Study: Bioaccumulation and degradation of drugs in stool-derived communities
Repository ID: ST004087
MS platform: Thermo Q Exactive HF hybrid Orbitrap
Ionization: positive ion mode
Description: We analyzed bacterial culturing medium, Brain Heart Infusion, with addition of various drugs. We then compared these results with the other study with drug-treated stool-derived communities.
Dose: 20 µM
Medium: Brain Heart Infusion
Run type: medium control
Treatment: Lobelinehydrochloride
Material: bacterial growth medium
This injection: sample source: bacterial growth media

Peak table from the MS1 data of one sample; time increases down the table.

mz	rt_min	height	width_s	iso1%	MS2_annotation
141.9587	0.42	3.0e7	4	-
123.0918	0.42	1.8e7	2	8
121.0683	0.42	1.8e7	1	5	C5H13OS+
84.5528	0.42	1.5e7	2	-
138.9954	0.42	1.1e7	7	5
461.2945	0.42	8.9e6	2	29
135.1017	0.42	5.5e6	2	-
338.2114	0.43	1.5e9	2	24	lobeline, C22H27NO2 [M+H]+
211.1441	0.43	7.6e7	2	13
110.0203	0.43	3.1e7	2	-
328.9154	0.43	2.1e7	2	12
84.5517	0.43	1.8e7	2	-
352.0955	0.43	1.5e7	2	14
287.8889	0.43	1.2e7	2	7
102.1280	0.43	8.6e6	2	6	C6H16N+
167.1179	0.43	6.9e6	3	7
84.0812	0.43	6.3e6	2	-
305.8994	0.43	6.2e6	2	8
154.9903	0.43	5.6e6	7	-
265.0973	0.43	5.4e6	2	16
111.0919	0.43	5.3e6	2	-
180.1019	0.43	4.8e6	3	12
197.1285	0.44	3.6e7	8	11
345.0532	0.44	8.9e6	2	17
60.0450	0.44	6.1e6	7	-
245.1285	0.44	7.6e7	2	15
229.1006	0.45	3.1e7	3	11	C10H17N2O2S+
152.0707	0.45	1.0e7	6	8	C8H10NO2+
105.0371	0.45	9.5e6	4	-
156.1020	0.45	8.1e6	6	10	C8H14NO2+
144.0478	0.45	7.8e6	5	6
79.0217	0.45	6.0e6	7	-
284.1394	0.45	4.8e6	2	-
329.0252	0.45	4.8e6	4	13
153.1023	0.45	1.3e7	6	10	C8H13N2O+
165.1023	0.45	1.1e7	3	9	C9H13N2O+
114.0916	0.45	5.1e6	7	-
110.0603	0.46	1.6e7	3	-	C6H8NO+
338.0799	0.46	6.0e6	6	16
142.0864	0.47	1.1e7	7	7
